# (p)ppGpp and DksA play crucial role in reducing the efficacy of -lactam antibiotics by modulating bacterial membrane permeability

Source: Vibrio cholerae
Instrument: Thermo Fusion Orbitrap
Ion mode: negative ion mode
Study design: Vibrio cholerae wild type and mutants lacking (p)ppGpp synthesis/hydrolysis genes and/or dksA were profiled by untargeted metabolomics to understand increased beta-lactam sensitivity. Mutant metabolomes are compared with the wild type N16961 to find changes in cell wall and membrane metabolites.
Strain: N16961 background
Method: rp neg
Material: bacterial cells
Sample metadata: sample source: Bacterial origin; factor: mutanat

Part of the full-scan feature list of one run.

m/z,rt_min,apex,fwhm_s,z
399.026,10.54,7.1e3,18,-
497.005,10.54,6.4e3,12,-
325.009,10.54,5.8e3,16,-
749.004,10.54,5.6e3,12,-
392.997,10.54,5.6e3,16,-
744.556,10.57,1.6e4,25,-
759.519,10.57,1.6e4,46,1
271.001,10.57,1.2e4,42,-
303.007,10.57,1.1e4,97,-
141.056,10.57,9.8e3,124,-
659.466,10.57,8.7e3,51,-
535.001,10.57,8.5e3,20,-
547.021,10.57,7.1e3,30,-
343.000,10.57,6.5e3,78,-
377.004,10.57,6.1e3,7,-
267.006,10.57,6.0e3,55,-
133.008,10.57,6.0e3,21,-
565.048,10.57,5.8e3,18,-
525.017,10.57,5.8e3,12,-
251.093,10.60,1.3e4,48,-
735.482,10.60,1.1e4,34,-
218.989,10.60,9.7e3,25,-
415.001,10.60,7.9e3,83,-
204.993,10.60,7.2e3,34,-
515.014,10.60,6.9e3,20,-
356.998,10.60,6.8e3,20,-
547.002,10.60,6.6e3,7,-
329.004,10.60,6.6e3,23,-
257.006,10.60,6.6e3,37,-
387.115,10.60,6.1e3,34,-
799.453,10.60,5.5e3,11,-
426.982,10.60,5.3e3,20,-
430.995,10.60,5.2e3,12,-
619.435,10.63,2.3e4,32,1
182.989,10.63,9.0e3,92,-
91.013,10.63,7.6e3,67,-
99.009,10.63,7.3e3,80,-
785.515,10.63,6.8e3,39,-
445.011,10.63,6.4e3,11,-
229.108,10.63,6.2e3,42,-
317.023,10.63,6.1e3,12,-
481.012,10.63,6.1e3,21,-
310.931,10.63,5.9e3,21,-
299.919,10.63,5.0e3,23,-
146.987,10.66,5.6e3,25,-
183.007,10.69,5.0e3,11,-
441.127,10.72,1.3e4,12,-
371.124,10.72,8.2e3,9,-
143.035,10.72,6.3e3,12,-
195.005,10.72,5.1e3,7,-
396.146,10.75,3.1e4,14,-
183.012,10.75,2.2e4,14,-
369.127,10.75,2.1e4,14,-
645.327,10.75,2.0e4,9,-
623.344,10.75,1.3e4,7,-
77.917,10.75,1.2e4,9,-
515.131,10.75,1.0e4,11,-
339.009,10.75,5.4e3,9,-
311.238,10.78,3.2e4,12,-
312.635,10.78,2.9e4,11,-
309.713,10.78,2.9e4,11,-
311.118,10.78,2.9e4,9,-
309.718,10.78,2.3e4,11,-
312.630,10.78,2.2e4,14,-
421.188,10.78,1.6e4,9,-
425.149,10.78,1.0e4,11,-
431.558,10.78,5.8e3,11,-
321.210,10.81,1.2e4,7,-
311.100,10.84,3.0e4,16,-
974.654,10.84,1.5e4,14,1
311.108,10.84,1.4e4,12,-
648.461,10.84,1.3e4,16,-
484.276,10.84,1.2e4,19,-
998.653,10.84,9.5e3,16,1
285.207,10.84,7.8e3,9,-
672.470,10.87,1.8e4,58,-
761.459,10.87,1.3e4,12,-
279.007,10.87,1.0e4,99,-
726.509,10.87,9.3e3,21,-
825.471,10.87,9.1e3,37,-
327.164,10.87,8.9e3,11,-
231.006,10.87,5.7e3,18,-
673.482,10.87,5.5e3,21,-
454.994,10.87,5.3e3,18,-
298.996,10.87,5.1e3,12,-
351.009,10.90,1.4e4,71,-
296.998,10.90,1.1e4,48,-
389.210,10.90,9.5e3,51,-
515.014,10.90,9.5e3,14,-
549.017,10.90,8.9e3,19,-
468.993,10.90,8.2e3,37,-
579.027,10.90,6.5e3,14,-
411.008,10.90,5.8e3,9,-
461.005,10.90,5.4e3,9,-
545.024,10.90,5.2e3,12,-
466.996,10.90,5.2e3,12,-
391.289,10.90,5.1e3,16,-
329.003,10.90,4.7e3,19,-
218.989,10.93,1.3e4,34,-
418.996,10.93,9.6e3,101,-
354.983,10.93,7.8e3,16,-
598.517,10.93,6.8e3,27,-
720.436,10.93,6.7e3,18,-
445.012,10.93,6.5e3,16,-
431.032,10.93,6.0e3,16,-
430.996,10.93,5.7e3,7,-
290.988,10.93,5.4e3,26,-
90.028,10.93,5.4e3,25,-
595.022,10.93,4.9e3,19,-
257.002,10.93,4.8e3,27,-
615.008,10.93,4.8e3,18,-
798.452,10.96,1.6e4,25,1
369.000,10.96,1.3e4,69,-
749.472,10.96,1.1e4,12,-
338.989,10.96,8.8e3,110,-
173.003,10.96,8.4e3,74,-
202.994,10.96,8.0e3,90,-
747.455,10.96,7.6e3,23,-
481.012,10.96,7.5e3,62,-
287.013,10.96,7.3e3,80,-
143.071,10.96,7.2e3,34,-
447.008,10.96,7.1e3,53,-
205.029,10.96,6.9e3,58,-
563.032,10.96,6.7e3,12,-
547.002,10.96,6.6e3,14,-
367.003,10.96,6.5e3,16,-
583.002,10.96,6.4e3,12,-
645.019,10.96,6.4e3,64,-
419.013,10.96,6.0e3,30,-
186.999,10.96,5.7e3,42,-
236.979,10.96,5.5e3,18,-
565.048,10.96,5.4e3,30,-
752.491,10.96,5.2e3,21,-
344.998,10.96,5.1e3,12,-
577.012,10.96,5.1e3,25,-
409.011,10.96,4.9e3,18,-
420.251,10.96,4.7e3,18,-
224.999,10.96,4.5e3,12,-
561.017,10.96,4.2e3,14,-
725.473,10.98,1.7e4,21,1
822.452,10.98,9.8e3,16,-
369.035,10.98,9.1e3,60,-
379.001,10.98,8.9e3,42,-
700.492,10.98,8.2e3,21,-
144.066,10.98,7.0e3,32,-
792.435,10.98,6.7e3,14,-
431.016,10.98,6.6e3,28,-
265.011,10.98,6.3e3,65,-
220.984,10.98,5.4e3,14,-
396.991,10.98,5.3e3,28,-
483.045,10.98,5.2e3,18,-
400.986,10.98,4.9e3,18,-
595.039,10.98,4.7e3,14,-
91.014,11.01,1.0e4,23,-
449.023,11.01,8.4e3,12,-
171.066,11.01,8.3e3,83,-
437.003,11.01,7.8e3,18,-
529.305,11.04,3.1e4,9,-
321.221,11.04,2.3e4,7,-
988.669,11.07,3.2e4,14,1
325.259,11.10,2.7e4,18,-
325.239,11.10,2.2e4,16,-
573.332,11.10,1.1e4,7,-
410.236,11.10,6.7e3,12,-
326.751,11.13,2.9e4,14,-
81.421,11.13,1.0e4,11,-
295.137,11.13,4.7e3,12,-
323.629,11.16,3.0e4,14,-
666.060,11.16,2.3e4,16,-
673.358,11.16,9.6e3,9,-
136.892,11.16,9.0e3,44,-
690.444,11.16,8.9e3,28,-
88.004,11.16,6.6e3,21,-
269.002,11.16,5.9e3,57,-
351.045,11.16,5.7e3,11,-
153.868,11.16,4.9e3,7,-
325.111,11.19,2.6e4,16,-
325.254,11.19,1.6e4,19,-
410.162,11.19,1.5e4,14,-
455.142,11.19,1.1e4,16,-
505.333,11.19,1.1e4,18,-
127.015,11.19,5.4e3,14,-
178.994,11.19,4.6e3,7,-
369.220,11.22,2.5e4,7,-
383.143,11.22,1.5e4,16,-
439.165,11.22,7.9e3,14,-
305.023,11.25,1.8e4,65,-
667.062,11.25,1.1e4,12,-
673.482,11.25,7.8e3,44,-
436.986,11.25,5.7e3,28,-
689.441,11.28,1.8e4,30,-
758.497,11.28,1.8e4,16,1
248.961,11.28,1.7e4,18,-
341.179,11.28,1.5e4,14,-
335.014,11.28,1.1e4,69,-
90.995,11.28,8.9e3,30,-
207.103,11.28,8.6e3,69,-
333.018,11.28,8.0e3,90,-
814.494,11.28,7.9e3,25,-
572.998,11.28,7.9e3,35,-
796.511,11.28,7.8e3,12,-
464.998,11.28,7.3e3,30,-
397.011,11.28,7.3e3,58,-
91.013,11.28,5.4e3,18,-
306.983,11.28,5.2e3,44,-
702.433,11.31,2.8e4,12,1
435.211,11.31,1.8e4,9,-
777.596,11.31,1.6e4,30,1
337.029,11.31,1.3e4,117,-
250.995,11.31,1.3e4,69,-
419.032,11.31,1.2e4,42,-
733.503,11.31,1.1e4,28,-
139.076,11.31,1.1e4,60,-
286.996,11.31,1.1e4,71,-
850.483,11.31,1.1e4,14,-
317.023,11.31,8.5e3,53,-
548.999,11.31,7.4e3,39,-
726.433,11.31,7.3e3,9,-
399.026,11.31,6.7e3,30,-
351.200,11.31,6.6e3,23,-
581.006,11.31,6.5e3,32,-
194.924,11.31,6.3e3,51,-
204.989,11.31,6.1e3,30,-
347.014,11.31,6.1e3,32,-
141.017,11.31,5.9e3,35,-
481.029,11.31,5.8e3,12,-
479.014,11.31,5.0e3,20,-
349.242,11.34,3.0e4,14,1
702.508,11.34,2.5e4,50,-
307.195,11.34,1.4e4,16,-
775.550,11.34,1.4e4,21,1
417.017,11.34,1.3e4,16,-
289.008,11.34,9.5e3,64,-
676.457,11.34,9.1e3,28,-
204.993,11.34,8.6e3,51,-
165.019,11.34,8.5e3,73,-
420.992,11.34,8.1e3,81,-
549.017,11.34,7.8e3,23,-
583.002,11.34,7.6e3,35,-
565.011,11.34,7.4e3,62,-
186.999,11.34,7.3e3,35,-
777.504,11.34,7.1e3,12,-
545.025,11.34,6.9e3,14,-
399.009,11.34,6.5e3,60,-
531.026,11.34,6.4e3,32,-
593.005,11.34,6.3e3,9,-
655.001,11.34,6.0e3,34,-
499.003,11.34,5.8e3,34,-
415.021,11.34,5.7e3,32,-
525.018,11.34,5.7e3,14,-
183.007,11.34,5.6e3,34,-
430.995,11.34,5.6e3,23,-
312.992,11.34,5.5e3,18,-
527.014,11.34,4.8e3,14,-
114.934,11.37,1.8e4,96,-
304.987,11.37,9.5e3,101,-
246.981,11.37,8.3e3,90,-
557.025,11.37,7.8e3,9,-
437.003,11.37,7.6e3,25,-
529.011,11.37,7.2e3,27,-
497.024,11.37,7.1e3,20,-
348.993,11.37,6.9e3,80,-
301.012,11.37,6.8e3,58,-
579.027,11.37,6.6e3,23,-
579.008,11.37,6.6e3,25,-
597.018,11.37,6.2e3,21,-
339.007,11.37,6.2e3,32,-
329.004,11.37,6.1e3,14,-
375.006,11.37,6.0e3,23,-
633.036,11.37,6.0e3,27,-
255.006,11.37,5.9e3,27,-
426.982,11.37,5.7e3,51,-
143.035,11.37,4.7e3,37,-
223.020,11.40,1.8e4,51,-
409.236,11.40,1.5e4,7,-
336.993,11.40,1.2e4,67,-
319.003,11.40,1.1e4,105,-
354.983,11.40,1.0e4,41,-
501.036,11.40,1.0e4,90,-
468.993,11.40,9.3e3,37,-
127.001,11.40,8.9e3,110,-
188.998,11.40,7.9e3,64,-
563.032,11.40,7.6e3,30,-
152.997,11.40,7.5e3,90,-
513.019,11.40,7.5e3,37,-
533.042,11.40,7.4e3,35,-
531.009,11.40,7.4e3,58,-
142.992,11.40,7.4e3,73,-
533.005,11.40,7.0e3,30,-
581.023,11.40,6.9e3,57,-
547.021,11.40,6.7e3,32,-
229.108,11.40,6.5e3,39,-
377.004,11.40,6.5e3,9,-
669.017,11.40,6.4e3,28,-
216.993,11.40,6.1e3,32,-
439.001,11.40,5.9e3,16,-
617.005,11.40,5.9e3,19,-
236.979,11.40,5.9e3,11,-
511.020,11.40,5.7e3,25,-
615.045,11.40,5.5e3,21,-
521.005,11.40,5.4e3,16,-
575.015,11.40,5.4e3,21,-
511.002,11.40,5.4e3,14,-
501.018,11.40,5.1e3,14,-
245.002,11.43,1.5e4,99,-
320.998,11.43,1.3e4,76,-
200.998,11.43,1.2e4,30,-
386.990,11.43,1.1e4,105,-
262.992,11.43,1.0e4,57,-
236.999,11.43,9.9e3,74,-
174.999,11.43,9.0e3,64,-
133.008,11.43,8.9e3,64,-
269.212,11.43,8.6e3,23,-
331.002,11.43,8.5e3,48,-
657.450,11.43,8.3e3,46,-
208.984,11.43,8.1e3,99,-
318.982,11.43,8.1e3,103,-
231.006,11.43,6.6e3,39,-
258.981,11.43,5.7e3,9,-
131.947,11.43,4.8e3,14,-
134.894,11.46,2.7e4,48,-
218.989,11.46,1.1e4,16,-
233.004,11.46,8.7e3,92,-
389.005,11.46,7.7e3,62,-
221.004,11.46,6.3e3,11,-
463.022,11.46,5.8e3,49,-
339.278,11.49,1.3e4,18,-
465.305,11.49,4.7e3,12,-
127.015,11.49,4.5e3,14,-
339.126,11.52,2.1e4,7,-
162.999,11.52,1.3e4,82,-
613.012,11.52,7.4e3,34,-
502.995,11.52,7.4e3,12,-
388.986,11.52,6.8e3,69,-
337.549,11.52,6.7e3,11,-
416.999,11.52,6.4e3,62,-
340.863,11.52,5.3e3,18,-
704.488,11.54,3.2e4,18,1
730.503,11.54,8.9e3,23,-
449.023,11.54,8.2e3,39,-
365.004,11.54,7.8e3,99,-
447.027,11.54,7.2e3,57,-
117.108,11.54,6.9e3,12,-
392.998,11.54,5.5e3,14,-
631.003,11.54,5.1e3,11,-
339.121,11.57,1.6e4,14,-
788.418,11.60,2.0e4,32,-
339.257,11.60,1.2e4,11,-
367.020,11.60,8.2e3,92,-
355.195,11.60,7.6e3,16,-
103.003,11.60,6.9e3,73,-
267.006,11.60,6.8e3,21,-
145.087,11.60,5.8e3,16,-
269.002,11.60,5.7e3,21,-
595.022,11.60,5.6e3,25,-
207.103,11.60,5.5e3,9,-
266.990,11.60,4.9e3,12,-
367.231,11.63,2.0e4,18,-
313.176,11.63,1.7e4,28,-
222.984,11.63,1.2e4,73,-
218.988,11.63,1.1e4,11,-
293.176,11.63,9.1e3,23,-
269.006,11.63,7.9e3,76,-
183.012,11.63,6.2e3,14,-
274.993,11.63,6.2e3,14,-
481.029,11.63,5.6e3,16,-
431.016,11.63,5.0e3,16,-
431.033,11.63,4.9e3,9,-
260.997,11.63,4.7e3,7,-
72.993,11.63,4.3e3,12,-
283.001,11.66,1.0e4,110,-
274.996,11.66,7.4e3,35,-
287.033,11.66,5.8e3,7,-
137.035,11.66,4.9e3,11,-
290.988,11.66,4.8e3,25,-
449.006,11.69,8.4e3,69,-
252.991,11.69,7.8e3,39,-
188.998,11.69,7.0e3,20,-
257.005,11.69,6.6e3,37,-
540.992,11.69,6.4e3,32,-
463.002,11.69,6.3e3,32,-
461.006,11.69,5.7e3,12,-
235.000,11.69,5.2e3,11,-
186.982,11.69,4.9e3,18,-
802.473,11.72,2.3e4,19,1
321.220,11.72,2.2e4,9,-
469.158,11.72,1.8e4,16,-
98.939,11.72,1.7e4,74,-
475.175,11.72,1.3e4,21,-
191.014,11.72,1.3e4,94,-
170.987,11.72,1.1e4,99,-
789.421,11.72,9.6e3,27,-
683.710,11.72,8.4e3,18,-
693.325,11.72,8.1e3,18,-
92.996,11.72,6.8e3,46,-
319.039,11.72,6.6e3,51,-
285.017,11.72,5.5e3,28,-
240.974,11.72,5.3e3,12,-
192.989,11.75,1.7e4,96,-
133.923,11.75,1.6e4,62,-
